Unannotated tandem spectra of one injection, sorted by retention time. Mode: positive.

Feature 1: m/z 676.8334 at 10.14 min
MZ:200.9506 abundance:1000
MZ:226.9485 abundance:417
MZ:270.9711 abundance:236
MZ:336.9252 abundance:232
MZ:575.4495 abundance:201
MZ:674.4932 abundance:177
MZ:265.9627 abundance:168
MZ:150.0391 abundance:166
MZ:266.9636 abundance:136
MZ:576.4813 abundance:129

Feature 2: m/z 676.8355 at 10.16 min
MZ:200.9503 abundance:1000
MZ:336.9276 abundance:715
MZ:265.9561 abundance:436
MZ:404.9176 abundance:318
MZ:226.9534 abundance:297
MZ:658.4013 abundance:224
MZ:657.5539 abundance:215
MZ:158.9626 abundance:197
MZ:270.9718 abundance:194
MZ:622.4102 abundance:188

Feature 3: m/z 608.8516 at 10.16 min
MZ:200.9528 abundance:1000
MZ:336.9282 abundance:228
MZ:226.9508 abundance:213
MZ:158.9579 abundance:168
MZ:179.0633 abundance:147
MZ:149.0878 abundance:138
MZ:576.8811 abundance:128
MZ:179.1459 abundance:126
MZ:270.9849 abundance:121
MZ:573.4380 abundance:119

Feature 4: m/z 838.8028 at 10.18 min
MZ:430.9123 abundance:1000
MZ:226.9507 abundance:816
MZ:294.9477 abundance:597
MZ:498.9049 abundance:556
MZ:362.9229 abundance:505
MZ:634.8716 abundance:420
MZ:227.9537 abundance:266
MZ:393.2967 abundance:266
MZ:158.9601 abundance:256
MZ:566.8820 abundance:256

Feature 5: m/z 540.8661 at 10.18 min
MZ:200.9498 abundance:1000
MZ:226.9493 abundance:310
MZ:135.0040 abundance:208
MZ:129.9862 abundance:184
MZ:506.3023 abundance:116
MZ:245.9433 abundance:114
MZ:295.0182 abundance:112
MZ:366.2018 abundance:112
MZ:400.1684 abundance:110
MZ:132.9851 abundance:102

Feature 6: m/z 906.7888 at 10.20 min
MZ:430.9101 abundance:1000
MZ:498.9007 abundance:659
MZ:362.9258 abundance:584
MZ:226.9486 abundance:548
MZ:702.8610 abundance:382
MZ:566.8999 abundance:278
MZ:769.5931 abundance:157
MZ:158.9588 abundance:150
MZ:432.9217 abundance:150
MZ:567.0577 abundance:150

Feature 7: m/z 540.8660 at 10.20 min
MZ:200.9504 abundance:1000
MZ:226.9512 abundance:251
MZ:129.9879 abundance:183
MZ:158.9646 abundance:161
MZ:336.9262 abundance:122
MZ:252.8797 abundance:115
MZ:162.0145 abundance:113
MZ:267.9566 abundance:109
MZ:363.9355 abundance:109
MZ:133.9807 abundance:105

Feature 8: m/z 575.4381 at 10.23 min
MZ:573.4437 abundance:1000
MZ:226.9459 abundance:921
MZ:120.0528 abundance:663
MZ:218.9233 abundance:654
MZ:475.3735 abundance:654
MZ:216.9343 abundance:634
MZ:117.0582 abundance:614
MZ:281.1927 abundance:574
MZ:150.9550 abundance:564
MZ:107.9680 abundance:555

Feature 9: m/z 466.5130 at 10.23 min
MZ:158.9599 abundance:1000
MZ:228.9622 abundance:837
MZ:241.0891 abundance:744
MZ:463.4020 abundance:721
MZ:295.3120 abundance:686
MZ:331.1829 abundance:675
MZ:394.2740 abundance:639
MZ:176.9736 abundance:628
MZ:242.2709 abundance:616
MZ:362.9261 abundance:616

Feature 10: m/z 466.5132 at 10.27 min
MZ:135.9989 abundance:1000
MZ:147.0775 abundance:1000
MZ:242.2828 abundance:982
MZ:312.3177 abundance:982
MZ:333.1591 abundance:965
MZ:385.1729 abundance:948
MZ:135.0027 abundance:930
MZ:158.9624 abundance:912
MZ:226.9486 abundance:895
MZ:198.9584 abundance:877

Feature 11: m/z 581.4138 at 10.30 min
MZ:243.9471 abundance:1000
MZ:579.4435 abundance:664
MZ:226.9528 abundance:582
MZ:239.9601 abundance:552
MZ:265.9604 abundance:485
MZ:213.0717 abundance:477
MZ:200.9352 abundance:440
MZ:129.9915 abundance:410
MZ:242.9291 abundance:410
MZ:226.8391 abundance:403

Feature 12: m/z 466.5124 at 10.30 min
MZ:381.2650 abundance:1000
MZ:246.9033 abundance:906
MZ:129.9892 abundance:875
MZ:243.2922 abundance:812
MZ:226.9503 abundance:766
MZ:386.1849 abundance:766
MZ:158.9620 abundance:718
MZ:329.1737 abundance:718
MZ:181.0885 abundance:672
MZ:211.1008 abundance:656

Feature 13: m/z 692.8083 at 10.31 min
MZ:226.9498 abundance:1000
MZ:216.9236 abundance:367
MZ:176.0098 abundance:325
MZ:286.9026 abundance:312
MZ:677.4240 abundance:291
MZ:352.9089 abundance:270
MZ:690.5060 abundance:256
MZ:673.1057 abundance:246
MZ:301.2009 abundance:235
MZ:209.0298 abundance:232

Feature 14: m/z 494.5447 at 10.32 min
MZ:216.0515 abundance:1000
MZ:492.2623 abundance:915
MZ:427.2892 abundance:886
MZ:492.5362 abundance:814
MZ:158.9613 abundance:757
MZ:226.9488 abundance:686
MZ:232.1094 abundance:571
MZ:478.4427 abundance:571
MZ:381.3165 abundance:557
MZ:290.7863 abundance:529

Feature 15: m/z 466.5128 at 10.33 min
MZ:111.0048 abundance:1000
MZ:129.9899 abundance:882
MZ:230.9345 abundance:809
MZ:197.9764 abundance:735
MZ:226.9537 abundance:720
MZ:343.2191 abundance:720
MZ:291.1122 abundance:706
MZ:428.3018 abundance:676
MZ:225.1135 abundance:617
MZ:336.1547 abundance:603

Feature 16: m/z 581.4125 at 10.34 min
MZ:226.9481 abundance:1000
MZ:158.9647 abundance:884
MZ:243.9455 abundance:768
MZ:107.9684 abundance:663
MZ:579.2059 abundance:477
MZ:239.9694 abundance:361
MZ:107.9518 abundance:337
MZ:242.9244 abundance:337
MZ:335.1800 abundance:331
MZ:579.6085 abundance:326

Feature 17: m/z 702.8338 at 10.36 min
MZ:226.9498 abundance:1000
MZ:362.9281 abundance:246
MZ:158.9652 abundance:224
MZ:294.9393 abundance:119
MZ:430.9177 abundance:112
MZ:295.9415 abundance:74
MZ:699.5126 abundance:66
MZ:226.9900 abundance:62
MZ:363.9487 abundance:58
MZ:119.9989 abundance:54

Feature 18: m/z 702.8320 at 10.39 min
MZ:226.9496 abundance:1000
MZ:362.9264 abundance:340
MZ:430.9175 abundance:125
MZ:158.9650 abundance:98
MZ:294.9359 abundance:85
MZ:638.3611 abundance:72
MZ:227.9512 abundance:68
MZ:363.9247 abundance:67
MZ:90.9735 abundance:48
MZ:236.1707 abundance:47

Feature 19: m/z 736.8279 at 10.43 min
MZ:226.9481 abundance:1000
MZ:430.9151 abundance:376
MZ:566.8996 abundance:229
MZ:158.9590 abundance:210
MZ:227.9554 abundance:146
MZ:599.4645 abundance:141
MZ:568.8947 abundance:139
MZ:646.7703 abundance:139
MZ:498.9155 abundance:136
MZ:702.8702 abundance:136

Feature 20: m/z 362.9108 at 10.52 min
MZ:158.9609 abundance:1000
MZ:90.9753 abundance:272
MZ:233.0664 abundance:241
MZ:230.1497 abundance:192
MZ:159.9661 abundance:189
MZ:230.0652 abundance:177
MZ:181.0819 abundance:170
MZ:320.1994 abundance:155
MZ:263.1657 abundance:147
MZ:361.2022 abundance:147

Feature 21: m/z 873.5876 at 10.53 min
MZ:362.9239 abundance:1000
MZ:158.9609 abundance:665
MZ:226.9479 abundance:487
MZ:336.9281 abundance:472
MZ:430.9120 abundance:426
MZ:498.8936 abundance:381
MZ:249.1395 abundance:355
MZ:634.8563 abundance:350
MZ:379.9075 abundance:340
MZ:598.4443 abundance:340

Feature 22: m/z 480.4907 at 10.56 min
MZ:478.3784 abundance:1000
MZ:200.1226 abundance:788
MZ:227.1799 abundance:788
MZ:478.2566 abundance:788
MZ:228.2332 abundance:775
MZ:350.9732 abundance:762
MZ:326.8869 abundance:688
MZ:158.9637 abundance:613
MZ:351.0143 abundance:613
MZ:256.2610 abundance:600

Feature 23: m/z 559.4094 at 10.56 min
MZ:158.9594 abundance:1000
MZ:226.9501 abundance:965
MZ:357.1506 abundance:496
MZ:303.2650 abundance:479
MZ:352.9035 abundance:479
MZ:481.1465 abundance:479
MZ:200.9521 abundance:470
MZ:249.1557 abundance:435
MZ:335.1861 abundance:426
MZ:473.2905 abundance:418

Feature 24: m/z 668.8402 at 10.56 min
MZ:226.9516 abundance:1000
MZ:430.9109 abundance:519
MZ:362.9252 abundance:459
MZ:294.9359 abundance:289
MZ:394.8774 abundance:217
MZ:603.4903 abundance:214
MZ:311.3027 abundance:204
MZ:542.5052 abundance:192
MZ:625.4226 abundance:182
MZ:366.8949 abundance:173

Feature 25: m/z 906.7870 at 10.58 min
MZ:430.9108 abundance:1000
MZ:226.9507 abundance:980
MZ:362.9266 abundance:690
MZ:498.8930 abundance:550
MZ:566.8893 abundance:530
MZ:158.9590 abundance:307
MZ:294.9373 abundance:261
MZ:634.8619 abundance:226
MZ:430.9828 abundance:209
MZ:336.9251 abundance:206

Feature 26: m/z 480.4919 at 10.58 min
MZ:193.1094 abundance:1000
MZ:228.2347 abundance:1000
MZ:259.1260 abundance:950
MZ:201.1339 abundance:917
MZ:208.9849 abundance:917
MZ:109.0996 abundance:900
MZ:90.9730 abundance:866
MZ:425.2303 abundance:866
MZ:308.1214 abundance:850
MZ:236.0959 abundance:817

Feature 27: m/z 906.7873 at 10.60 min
MZ:430.9133 abundance:1000
MZ:226.9499 abundance:666
MZ:498.9003 abundance:591
MZ:362.9271 abundance:505
MZ:294.9347 abundance:290
MZ:566.8964 abundance:273
MZ:422.8929 abundance:217
MZ:598.8564 abundance:161
MZ:494.5670 abundance:150
MZ:499.9110 abundance:140

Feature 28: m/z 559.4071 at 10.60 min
MZ:557.4532 abundance:1000
MZ:226.9514 abundance:901
MZ:216.9250 abundance:710
MZ:430.3867 abundance:504
MZ:556.4473 abundance:481
MZ:352.9008 abundance:465
MZ:543.4622 abundance:458
MZ:431.3616 abundance:450
MZ:357.1343 abundance:443
MZ:303.1307 abundance:397

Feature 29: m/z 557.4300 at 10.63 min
MZ:555.4388 abundance:1000
MZ:226.9526 abundance:659
MZ:158.9651 abundance:528
MZ:216.9244 abundance:483
MZ:554.4359 abundance:386
MZ:200.9504 abundance:381
MZ:150.1263 abundance:364
MZ:217.9447 abundance:364
MZ:417.2562 abundance:358
MZ:301.1178 abundance:347

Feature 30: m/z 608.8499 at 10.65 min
MZ:200.9512 abundance:1000
MZ:226.9480 abundance:475
MZ:265.9590 abundance:305
MZ:129.9883 abundance:264
MZ:336.9269 abundance:231
MZ:197.9695 abundance:216
MZ:201.9544 abundance:178
MZ:487.4104 abundance:178
MZ:295.9491 abundance:175
MZ:207.1317 abundance:152

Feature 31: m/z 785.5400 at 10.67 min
MZ:226.9534 abundance:1000
MZ:362.9300 abundance:754
MZ:158.9620 abundance:531
MZ:379.9075 abundance:497
MZ:310.9336 abundance:357
MZ:322.9261 abundance:352
MZ:560.4944 abundance:341
MZ:420.2683 abundance:330
MZ:309.9903 abundance:318
MZ:515.9043 abundance:318

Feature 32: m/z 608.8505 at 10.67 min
MZ:336.9277 abundance:1000
MZ:226.9533 abundance:482
MZ:200.9526 abundance:413
MZ:158.9636 abundance:203
MZ:265.9590 abundance:197
MZ:404.9239 abundance:171
MZ:540.9017 abundance:171
MZ:472.9052 abundance:166
MZ:337.9326 abundance:156
MZ:299.1129 abundance:145

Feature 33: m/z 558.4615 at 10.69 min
MZ:200.9526 abundance:1000
MZ:226.9543 abundance:754
MZ:311.1526 abundance:451
MZ:556.4302 abundance:451
MZ:159.9695 abundance:380
MZ:216.9701 abundance:380
MZ:342.1530 abundance:373
MZ:405.3174 abundance:338
MZ:231.0636 abundance:303
MZ:555.4229 abundance:296

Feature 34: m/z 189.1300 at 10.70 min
MZ:134.0961 abundance:1000
MZ:149.1156 abundance:499
MZ:148.1162 abundance:339
MZ:173.1156 abundance:229
MZ:135.1005 abundance:190
MZ:107.0850 abundance:183
MZ:132.0689 abundance:156
MZ:145.0865 abundance:156
MZ:120.0749 abundance:147
MZ:174.1184 abundance:147

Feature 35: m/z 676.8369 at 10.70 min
MZ:404.9132 abundance:1000
MZ:336.9276 abundance:924
MZ:226.9514 abundance:706
MZ:472.8986 abundance:504
MZ:294.9401 abundance:351
MZ:430.9186 abundance:351
MZ:650.8671 abundance:294
MZ:362.9352 abundance:282
MZ:242.9395 abundance:279
MZ:322.2019 abundance:260

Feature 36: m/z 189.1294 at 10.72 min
MZ:134.0944 abundance:1000
MZ:149.1199 abundance:468
MZ:148.1110 abundance:365
MZ:159.0963 abundance:251
MZ:175.1064 abundance:178
MZ:158.0964 abundance:172
MZ:47.0746 abundance:164
MZ:123.0960 abundance:164
MZ:174.1333 abundance:164
MZ:105.0717 abundance:155

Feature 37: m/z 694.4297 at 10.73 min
MZ:558.4803 abundance:1000
MZ:559.4821 abundance:648
MZ:216.9230 abundance:361
MZ:560.4775 abundance:330
MZ:226.9502 abundance:285
MZ:158.9609 abundance:270
MZ:352.8958 abundance:184
MZ:465.2378 abundance:144
MZ:336.9366 abundance:135
MZ:242.9306 abundance:128

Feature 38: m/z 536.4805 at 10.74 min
MZ:262.2535 abundance:1000
MZ:250.2529 abundance:448
MZ:280.2624 abundance:359
MZ:263.2549 abundance:324
MZ:158.9618 abundance:227
MZ:256.2678 abundance:122
MZ:265.9663 abundance:118
MZ:281.2626 abundance:106
MZ:282.2744 abundance:96
MZ:197.9744 abundance:93

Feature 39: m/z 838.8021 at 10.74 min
MZ:430.9132 abundance:1000
MZ:362.9265 abundance:657
MZ:226.9509 abundance:605
MZ:566.8924 abundance:280
MZ:431.9211 abundance:173
MZ:498.9037 abundance:170
MZ:294.9341 abundance:134
MZ:432.9080 abundance:113
MZ:179.1812 abundance:85
MZ:158.9632 abundance:80

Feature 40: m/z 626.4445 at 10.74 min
MZ:558.4821 abundance:1000
MZ:559.4874 abundance:829
MZ:226.9509 abundance:293
MZ:216.9178 abundance:200
MZ:200.9501 abundance:191
MZ:624.6785 abundance:187
MZ:560.5071 abundance:157
MZ:239.9540 abundance:151
MZ:557.4555 abundance:143
MZ:558.3868 abundance:136

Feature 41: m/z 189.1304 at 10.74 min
MZ:134.0964 abundance:1000
MZ:149.1193 abundance:383
MZ:174.1212 abundance:280
MZ:106.9060 abundance:245
MZ:93.0717 abundance:170
MZ:148.1203 abundance:147
MZ:157.1029 abundance:145
MZ:150.1229 abundance:142
MZ:91.0534 abundance:137
MZ:94.0805 abundance:127

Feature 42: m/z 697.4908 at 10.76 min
MZ:226.9517 abundance:1000
MZ:558.4876 abundance:936
MZ:559.4851 abundance:587
MZ:218.9278 abundance:484
MZ:362.9241 abundance:477
MZ:472.9218 abundance:432
MZ:420.8836 abundance:393
MZ:695.4172 abundance:393
MZ:294.9430 abundance:387
MZ:249.1136 abundance:380

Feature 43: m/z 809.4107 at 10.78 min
MZ:265.9604 abundance:1000
MZ:336.9251 abundance:994
MZ:226.9521 abundance:803
MZ:401.9355 abundance:716
MZ:150.1245 abundance:679
MZ:404.9141 abundance:599
MZ:430.9109 abundance:568
MZ:540.8873 abundance:556
MZ:294.9406 abundance:537
MZ:514.8704 abundance:537

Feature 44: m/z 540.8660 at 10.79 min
MZ:200.9532 abundance:1000
MZ:129.9870 abundance:331
MZ:226.9517 abundance:241
MZ:265.9638 abundance:194
MZ:161.0184 abundance:135
MZ:174.0766 abundance:130
MZ:181.0803 abundance:128
MZ:273.2215 abundance:128
MZ:185.0737 abundance:125
MZ:263.2577 abundance:125

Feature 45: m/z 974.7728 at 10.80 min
MZ:430.9138 abundance:1000
MZ:498.8980 abundance:868
MZ:226.9512 abundance:833
MZ:566.8892 abundance:569
MZ:702.8684 abundance:482
MZ:634.8741 abundance:318
MZ:635.8824 abundance:294
MZ:566.9431 abundance:237
MZ:158.9590 abundance:197
MZ:90.9794 abundance:181

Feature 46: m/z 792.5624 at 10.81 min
MZ:226.9514 abundance:1000
MZ:158.9650 abundance:682
MZ:725.5129 abundance:542
MZ:362.9254 abundance:443
MZ:200.1403 abundance:373
MZ:608.8787 abundance:363
MZ:404.8972 abundance:358
MZ:469.9127 abundance:328
MZ:710.8423 abundance:328
MZ:294.9405 abundance:293

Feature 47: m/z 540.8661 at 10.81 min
MZ:200.9510 abundance:1000
MZ:336.9275 abundance:295
MZ:265.9575 abundance:202
MZ:226.9409 abundance:178
MZ:226.9619 abundance:158
MZ:270.9792 abundance:138
MZ:268.9227 abundance:128
MZ:539.2629 abundance:122
MZ:133.1003 abundance:116
MZ:471.2640 abundance:108

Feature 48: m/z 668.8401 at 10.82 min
MZ:226.9499 abundance:1000
MZ:430.9128 abundance:497
MZ:294.9464 abundance:293
MZ:362.9200 abundance:273
MZ:566.8784 abundance:220
MZ:533.1981 abundance:217
MZ:630.3788 abundance:213
MZ:505.0642 abundance:203
MZ:357.2250 abundance:197
MZ:158.9650 abundance:193

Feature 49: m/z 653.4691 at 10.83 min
MZ:226.9553 abundance:1000
MZ:243.9437 abundance:650
MZ:242.9252 abundance:449
MZ:294.9399 abundance:374
MZ:265.9619 abundance:355
MZ:158.9696 abundance:322
MZ:587.4242 abundance:322
MZ:329.1767 abundance:299
MZ:484.8359 abundance:285
MZ:538.4227 abundance:262

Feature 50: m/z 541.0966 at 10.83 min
MZ:200.9521 abundance:1000
MZ:226.9527 abundance:752
MZ:129.9882 abundance:643
MZ:158.9609 abundance:395
MZ:235.0980 abundance:309
MZ:203.1435 abundance:267
MZ:239.2879 abundance:262
MZ:539.3698 abundance:252
MZ:111.0056 abundance:248
MZ:145.9572 abundance:243

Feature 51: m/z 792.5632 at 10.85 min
MZ:226.9501 abundance:1000
MZ:540.9078 abundance:454
MZ:336.9346 abundance:407
MZ:200.9475 abundance:401
MZ:406.9284 abundance:395
MZ:498.8935 abundance:395
MZ:790.6313 abundance:390
MZ:362.9270 abundance:384
MZ:436.1062 abundance:366
MZ:452.9991 abundance:361

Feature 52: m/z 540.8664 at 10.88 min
MZ:200.9511 abundance:1000
MZ:336.9307 abundance:560
MZ:226.9538 abundance:421
MZ:265.9604 abundance:203
MZ:198.9819 abundance:143
MZ:266.9696 abundance:143
MZ:404.9251 abundance:134
MZ:339.0372 abundance:119
MZ:218.9240 abundance:106
MZ:296.1515 abundance:102

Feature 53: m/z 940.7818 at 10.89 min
MZ:226.9541 abundance:1000
MZ:362.9259 abundance:315
MZ:566.8773 abundance:292
MZ:770.8498 abundance:268
MZ:634.8821 abundance:251
MZ:158.9668 abundance:183
MZ:227.9572 abundance:180
MZ:653.4492 abundance:176
MZ:802.8295 abundance:176
MZ:635.8685 abundance:173

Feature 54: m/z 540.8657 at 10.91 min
MZ:200.9532 abundance:1000
MZ:158.9667 abundance:167
MZ:175.9489 abundance:163
MZ:130.9829 abundance:149
MZ:226.9514 abundance:144
MZ:310.9114 abundance:144
MZ:201.9537 abundance:134
MZ:90.9530 abundance:125
MZ:265.9645 abundance:116
MZ:197.9743 abundance:111

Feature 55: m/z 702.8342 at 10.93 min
MZ:226.9514 abundance:1000
MZ:362.9285 abundance:429
MZ:294.9400 abundance:189
MZ:227.9510 abundance:169
MZ:158.9646 abundance:166
MZ:430.9152 abundance:118
MZ:498.9154 abundance:76
MZ:431.9203 abundance:63
MZ:197.9792 abundance:43
MZ:226.9848 abundance:42

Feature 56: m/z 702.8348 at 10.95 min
MZ:226.9525 abundance:1000
MZ:362.9272 abundance:287
MZ:294.9406 abundance:230
MZ:158.9651 abundance:169
MZ:430.9153 abundance:150
MZ:227.9586 abundance:77
MZ:363.9279 abundance:72
MZ:90.9762 abundance:63
MZ:634.8869 abundance:45
MZ:364.9309 abundance:44

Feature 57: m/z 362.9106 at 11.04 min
MZ:158.9641 abundance:1000
MZ:90.9755 abundance:301
MZ:226.9522 abundance:223
MZ:230.0556 abundance:215
MZ:232.0544 abundance:165
MZ:159.9688 abundance:146
MZ:361.2706 abundance:128
MZ:171.0328 abundance:122
MZ:240.0499 abundance:122
MZ:305.1495 abundance:122

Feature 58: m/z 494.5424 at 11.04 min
MZ:158.9675 abundance:1000
MZ:475.2707 abundance:969
MZ:226.9462 abundance:905
MZ:270.3094 abundance:825
MZ:411.3077 abundance:810
MZ:475.5050 abundance:810
MZ:193.0906 abundance:762
MZ:359.2120 abundance:762
MZ:239.9591 abundance:714
MZ:358.1453 abundance:682

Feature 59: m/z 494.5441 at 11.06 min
MZ:158.9656 abundance:1000
MZ:271.3228 abundance:944
MZ:226.9471 abundance:813
MZ:492.7915 abundance:579
MZ:492.2704 abundance:533
MZ:270.3128 abundance:514
MZ:137.1279 abundance:505
MZ:492.3013 abundance:448
MZ:193.0863 abundance:392
MZ:231.0521 abundance:374

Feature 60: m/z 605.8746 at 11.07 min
MZ:200.9536 abundance:1000
MZ:265.9620 abundance:545
MZ:226.9511 abundance:455
MZ:277.1143 abundance:167
MZ:158.9680 abundance:151
MZ:280.1206 abundance:147
MZ:167.1058 abundance:145
MZ:174.9339 abundance:136
MZ:218.0861 abundance:132
MZ:223.0961 abundance:132

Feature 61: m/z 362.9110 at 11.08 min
MZ:158.9647 abundance:1000
MZ:232.0531 abundance:798
MZ:90.9776 abundance:699
MZ:226.9516 abundance:377
MZ:243.0569 abundance:377
MZ:240.0605 abundance:317
MZ:159.0075 abundance:300
MZ:148.1112 abundance:246
MZ:242.0526 abundance:246
MZ:230.0627 abundance:213

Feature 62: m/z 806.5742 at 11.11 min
MZ:226.9502 abundance:1000
MZ:362.9366 abundance:926
MZ:498.9044 abundance:742
MZ:430.9119 abundance:736
MZ:362.9305 abundance:675
MZ:158.9637 abundance:565
MZ:265.9596 abundance:479
MZ:702.8689 abundance:454
MZ:464.8962 abundance:417
MZ:703.4814 abundance:393

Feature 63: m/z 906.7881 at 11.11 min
MZ:430.9149 abundance:1000
MZ:226.9500 abundance:633
MZ:362.9288 abundance:554
MZ:498.9029 abundance:457
MZ:566.8861 abundance:331
MZ:294.9354 abundance:203
MZ:634.8750 abundance:180
MZ:637.4664 abundance:174
MZ:499.9057 abundance:171
MZ:158.9646 abundance:162

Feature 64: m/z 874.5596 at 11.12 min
MZ:806.6135 abundance:1000
MZ:226.9523 abundance:667
MZ:158.9612 abundance:313
MZ:333.9456 abundance:280
MZ:401.9391 abundance:253
MZ:770.8683 abundance:225
MZ:265.9585 abundance:211
MZ:430.9159 abundance:205
MZ:362.9243 abundance:203
MZ:807.6139 abundance:194

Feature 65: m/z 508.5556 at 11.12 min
MZ:158.9610 abundance:1000
MZ:200.9493 abundance:952
MZ:361.2312 abundance:952
MZ:109.0985 abundance:935
MZ:295.1185 abundance:903
MZ:226.9519 abundance:855
MZ:254.2752 abundance:855
MZ:467.2636 abundance:855
MZ:330.1386 abundance:838
MZ:230.2450 abundance:790

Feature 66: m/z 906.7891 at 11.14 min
MZ:430.9153 abundance:1000
MZ:362.9259 abundance:985
MZ:226.9496 abundance:624
MZ:498.9010 abundance:505
MZ:158.9630 abundance:403
MZ:566.8951 abundance:357
MZ:634.8793 abundance:344
MZ:294.9396 abundance:203
MZ:470.2798 abundance:188
MZ:469.9087 abundance:146

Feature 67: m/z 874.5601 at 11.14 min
MZ:226.9483 abundance:1000
MZ:806.6134 abundance:522
MZ:566.8848 abundance:467
MZ:430.9166 abundance:461
MZ:807.6125 abundance:360
MZ:362.9214 abundance:311
MZ:498.8951 abundance:231
MZ:200.9606 abundance:217
MZ:808.6282 abundance:212
MZ:839.8465 abundance:203

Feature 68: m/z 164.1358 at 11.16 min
MZ:135.1039 abundance:1000
MZ:134.0956 abundance:629
MZ:149.1185 abundance:269
MZ:121.0875 abundance:203
MZ:120.0812 abundance:172
MZ:147.0849 abundance:78
MZ:148.1107 abundance:77
MZ:93.0565 abundance:76
MZ:136.1084 abundance:73
MZ:107.0873 abundance:66

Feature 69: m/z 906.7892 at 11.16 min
MZ:430.9159 abundance:1000
MZ:226.9512 abundance:815
MZ:362.9299 abundance:659
MZ:498.9057 abundance:374
MZ:566.8917 abundance:313
MZ:634.8809 abundance:250
MZ:294.9348 abundance:230
MZ:431.9237 abundance:195
MZ:902.6942 abundance:193
MZ:702.8640 abundance:179

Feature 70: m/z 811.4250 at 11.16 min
MZ:226.9491 abundance:1000
MZ:336.9301 abundance:832
MZ:404.9220 abundance:705
MZ:265.9602 abundance:547
MZ:337.9314 abundance:421
MZ:808.6157 abundance:405
MZ:472.8983 abundance:395
MZ:472.9552 abundance:311
MZ:468.8955 abundance:305
MZ:556.2170 abundance:305

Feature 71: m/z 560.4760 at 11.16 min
MZ:226.9524 abundance:1000
MZ:216.9228 abundance:507
MZ:280.9938 abundance:320
MZ:542.4894 abundance:292
MZ:282.9823 abundance:274
MZ:217.9419 abundance:251
MZ:486.3051 abundance:233
MZ:158.9645 abundance:228
MZ:242.9261 abundance:224
MZ:285.0954 abundance:224

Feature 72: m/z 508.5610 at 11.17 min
MZ:371.1633 abundance:1000
MZ:129.9870 abundance:976
MZ:239.0242 abundance:703
MZ:277.1273 abundance:655
MZ:226.9471 abundance:631
MZ:303.1591 abundance:619
MZ:379.9024 abundance:619
MZ:506.8777 abundance:595
MZ:250.1632 abundance:572
MZ:204.9298 abundance:547

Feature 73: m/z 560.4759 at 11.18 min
MZ:226.9537 abundance:1000
MZ:216.9208 abundance:921
MZ:158.9652 abundance:842
MZ:315.1895 abundance:605
MZ:432.3511 abundance:597
MZ:218.9274 abundance:552
MZ:141.0686 abundance:535
MZ:230.9311 abundance:517
MZ:445.3460 abundance:491
MZ:393.2926 abundance:482

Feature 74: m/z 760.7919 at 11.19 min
MZ:226.9541 abundance:1000
MZ:420.8857 abundance:548
MZ:488.8714 abundance:426
MZ:393.3143 abundance:312
MZ:352.8998 abundance:286
MZ:422.9076 abundance:268
MZ:498.9293 abundance:268
MZ:554.9226 abundance:265
MZ:430.9286 abundance:238
MZ:556.8516 abundance:238

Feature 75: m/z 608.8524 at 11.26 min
MZ:200.9513 abundance:1000
MZ:226.9494 abundance:437
MZ:265.9603 abundance:241
MZ:158.9628 abundance:198
MZ:539.4390 abundance:160
MZ:172.1183 abundance:145
MZ:270.9744 abundance:142
MZ:336.9268 abundance:142
MZ:243.9446 abundance:140
MZ:205.1550 abundance:129

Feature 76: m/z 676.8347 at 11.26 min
MZ:336.9252 abundance:1000
MZ:404.9150 abundance:658
MZ:472.8987 abundance:646
MZ:226.9539 abundance:360
MZ:158.9632 abundance:210
MZ:401.9441 abundance:191
MZ:242.9230 abundance:179
MZ:430.9118 abundance:175
MZ:200.9525 abundance:156
MZ:362.9226 abundance:150

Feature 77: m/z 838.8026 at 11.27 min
MZ:430.9167 abundance:1000
MZ:362.9270 abundance:855
MZ:226.9513 abundance:647
MZ:294.9370 abundance:303
MZ:566.8874 abundance:243
MZ:158.9639 abundance:227
MZ:499.8993 abundance:204
MZ:498.9056 abundance:201
MZ:567.8702 abundance:173
MZ:702.8543 abundance:131

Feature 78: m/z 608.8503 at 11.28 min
MZ:336.9262 abundance:1000
MZ:200.9512 abundance:580
MZ:226.9515 abundance:408
MZ:404.9166 abundance:310
MZ:265.9606 abundance:273
MZ:268.9352 abundance:260
MZ:466.3054 abundance:219
MZ:406.9430 abundance:187
MZ:401.9376 abundance:177
MZ:270.9728 abundance:174

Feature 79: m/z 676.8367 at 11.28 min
MZ:336.9197 abundance:1000
MZ:226.9486 abundance:520
MZ:404.9109 abundance:487
MZ:540.8827 abundance:322
MZ:265.9594 abundance:305
MZ:362.9270 abundance:299
MZ:200.9518 abundance:285
MZ:401.9720 abundance:275
MZ:651.8745 abundance:269
MZ:674.4448 abundance:265

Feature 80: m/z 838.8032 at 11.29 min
MZ:430.9174 abundance:1000
MZ:226.9507 abundance:623
MZ:362.9293 abundance:548
MZ:498.9038 abundance:182
MZ:566.8981 abundance:162
MZ:431.9200 abundance:149
MZ:158.9627 abundance:97
MZ:294.9400 abundance:89
MZ:329.2365 abundance:88
MZ:702.8639 abundance:87

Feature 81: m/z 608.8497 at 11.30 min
MZ:200.9530 abundance:1000
MZ:226.9488 abundance:433
MZ:200.9840 abundance:375
MZ:158.9612 abundance:263
MZ:242.9248 abundance:226
MZ:201.9504 abundance:198
MZ:265.9634 abundance:198
MZ:197.9764 abundance:189
MZ:158.9827 abundance:177
MZ:404.9151 abundance:167

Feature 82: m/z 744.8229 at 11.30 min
MZ:472.9030 abundance:1000
MZ:226.9512 abundance:790
MZ:540.8902 abundance:472
MZ:430.9123 abundance:455
MZ:404.9124 abundance:372
MZ:362.9237 abundance:362
MZ:158.9651 abundance:359
MZ:336.9263 abundance:334
MZ:469.9322 abundance:286
MZ:498.9176 abundance:269

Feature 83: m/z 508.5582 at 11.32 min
MZ:226.9538 abundance:1000
MZ:295.0147 abundance:629
MZ:242.2801 abundance:603
MZ:236.9904 abundance:578
MZ:293.2433 abundance:543
MZ:449.2931 abundance:517
MZ:197.9771 abundance:466
MZ:307.1141 abundance:422
MZ:184.8858 abundance:405
MZ:310.9309 abundance:405

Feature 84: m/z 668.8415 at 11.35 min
MZ:226.9495 abundance:1000
MZ:430.9103 abundance:625
MZ:362.9264 abundance:266
MZ:498.8987 abundance:253
MZ:566.8953 abundance:203
MZ:294.9390 abundance:165
MZ:158.9671 abundance:153
MZ:634.9204 abundance:135
MZ:468.8956 abundance:128
MZ:362.9658 abundance:122

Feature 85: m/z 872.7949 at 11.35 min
MZ:226.9525 abundance:1000
MZ:430.9117 abundance:532
MZ:566.8845 abundance:342
MZ:265.9624 abundance:305
MZ:294.9374 abundance:227
MZ:736.8593 abundance:200
MZ:362.9292 abundance:193
MZ:431.9208 abundance:193
MZ:801.4556 abundance:193
MZ:430.9494 abundance:183

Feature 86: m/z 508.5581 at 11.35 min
MZ:226.9516 abundance:1000
MZ:148.1133 abundance:686
MZ:505.8389 abundance:600
MZ:158.9671 abundance:571
MZ:393.2965 abundance:543
MZ:427.1692 abundance:533
MZ:474.8139 abundance:533
MZ:445.3291 abundance:524
MZ:336.9171 abundance:505
MZ:312.1371 abundance:486

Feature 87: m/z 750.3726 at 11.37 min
MZ:709.3773 abundance:1000
MZ:711.3828 abundance:459
MZ:710.3787 abundance:450
MZ:712.3831 abundance:126
MZ:226.9475 abundance:102
MZ:518.5197 abundance:63
MZ:711.5111 abundance:63
MZ:221.1227 abundance:58
MZ:294.9293 abundance:57
MZ:711.2965 abundance:55

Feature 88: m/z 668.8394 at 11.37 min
MZ:226.9489 abundance:1000
MZ:430.9058 abundance:358
MZ:294.9404 abundance:273
MZ:158.9617 abundance:221
MZ:566.8892 abundance:192
MZ:634.8883 abundance:135
MZ:404.9040 abundance:113
MZ:194.0517 abundance:108
MZ:431.9355 abundance:106
MZ:466.2083 abundance:106

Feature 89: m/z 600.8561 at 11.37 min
MZ:226.9520 abundance:1000
MZ:362.9285 abundance:683
MZ:158.9645 abundance:452
MZ:430.9175 abundance:289
MZ:498.9169 abundance:253
MZ:566.8947 abundance:207
MZ:200.9474 abundance:174
MZ:395.1362 abundance:165
MZ:535.3907 abundance:157
MZ:598.3147 abundance:157

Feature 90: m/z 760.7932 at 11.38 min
MZ:226.9479 abundance:1000
MZ:336.9371 abundance:402
MZ:216.9215 abundance:365
MZ:420.8648 abundance:355
MZ:362.9224 abundance:286
MZ:354.8921 abundance:279
MZ:158.9654 abundance:269
MZ:394.3019 abundance:219
MZ:277.0566 abundance:206
MZ:422.8823 abundance:203

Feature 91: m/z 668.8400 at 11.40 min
MZ:226.9484 abundance:1000
MZ:362.9257 abundance:720
MZ:430.9148 abundance:445
MZ:498.8948 abundance:322
MZ:566.8882 abundance:264
MZ:158.9623 abundance:250
MZ:634.9099 abundance:228
MZ:242.9274 abundance:209
MZ:532.8822 abundance:198
MZ:277.1850 abundance:195

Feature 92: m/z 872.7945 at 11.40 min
MZ:226.9499 abundance:1000
MZ:362.9279 abundance:224
MZ:294.9406 abundance:213
MZ:566.8774 abundance:211
MZ:430.9133 abundance:190
MZ:158.9608 abundance:181
MZ:498.9009 abundance:172
MZ:462.8782 abundance:156
MZ:363.9153 abundance:143
MZ:431.9258 abundance:141

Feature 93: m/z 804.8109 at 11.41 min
MZ:226.9502 abundance:1000
MZ:430.9052 abundance:562
MZ:362.9249 abundance:461
MZ:498.8889 abundance:310
MZ:336.9316 abundance:278
MZ:702.8691 abundance:271
MZ:668.8148 abundance:185
MZ:420.8739 abundance:170
MZ:634.8987 abundance:153
MZ:802.4724 abundance:148

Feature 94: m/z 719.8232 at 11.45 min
MZ:226.9504 abundance:1000
MZ:362.9286 abundance:483
MZ:243.9392 abundance:375
MZ:378.9091 abundance:270
MZ:158.9657 abundance:252
MZ:242.9309 abundance:249
MZ:379.9217 abundance:231
MZ:311.9318 abundance:186
MZ:442.9339 abundance:181
MZ:447.3596 abundance:168

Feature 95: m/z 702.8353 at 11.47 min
MZ:226.9515 abundance:1000
MZ:362.9274 abundance:392
MZ:430.9137 abundance:116
MZ:158.9634 abundance:107
MZ:294.9380 abundance:64
MZ:364.9254 abundance:46
MZ:228.9485 abundance:46
MZ:431.9172 abundance:46
MZ:227.9559 abundance:36
MZ:312.9395 abundance:31

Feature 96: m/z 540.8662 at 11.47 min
MZ:200.9506 abundance:1000
MZ:129.9879 abundance:388
MZ:135.0015 abundance:302
MZ:226.9548 abundance:291
MZ:158.9622 abundance:209
MZ:295.1427 abundance:191
MZ:268.9493 abundance:123
MZ:264.1147 abundance:121
MZ:266.9718 abundance:119
MZ:265.9536 abundance:116

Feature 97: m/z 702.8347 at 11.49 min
MZ:226.9498 abundance:1000
MZ:362.9239 abundance:130
MZ:430.9113 abundance:120
MZ:158.9636 abundance:98
MZ:227.9556 abundance:37
MZ:498.9018 abundance:35
MZ:294.9398 abundance:30
MZ:310.9336 abundance:27
MZ:431.9095 abundance:24
MZ:574.8361 abundance:23

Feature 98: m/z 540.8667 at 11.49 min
MZ:200.9512 abundance:1000
MZ:226.9516 abundance:215
MZ:134.9997 abundance:198
MZ:265.9645 abundance:175
MZ:158.9660 abundance:119
MZ:162.9400 abundance:115
MZ:227.9608 abundance:105
MZ:127.1116 abundance:102
MZ:339.2897 abundance:102
MZ:243.0827 abundance:98

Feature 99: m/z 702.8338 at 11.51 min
MZ:226.9487 abundance:1000
MZ:362.9202 abundance:276
MZ:158.9631 abundance:197
MZ:430.9121 abundance:146
MZ:294.9356 abundance:116
MZ:363.9261 abundance:103
MZ:227.9526 abundance:99
MZ:498.8868 abundance:64
MZ:228.9542 abundance:50
MZ:432.9967 abundance:38

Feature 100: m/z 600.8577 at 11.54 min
MZ:226.9483 abundance:1000
MZ:362.9222 abundance:668
MZ:430.9078 abundance:540
MZ:294.9381 abundance:303
MZ:200.9811 abundance:217
MZ:265.9552 abundance:211
MZ:363.9413 abundance:195
MZ:158.9614 abundance:192
MZ:364.9172 abundance:192
MZ:323.9127 abundance:185

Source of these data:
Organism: Acropora yongei
Acquired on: maXis
Material: coral tissue extract
Extract: 70% methanol
Method: C18 UPLC, positive ESI, maXis Q-TOF
Title: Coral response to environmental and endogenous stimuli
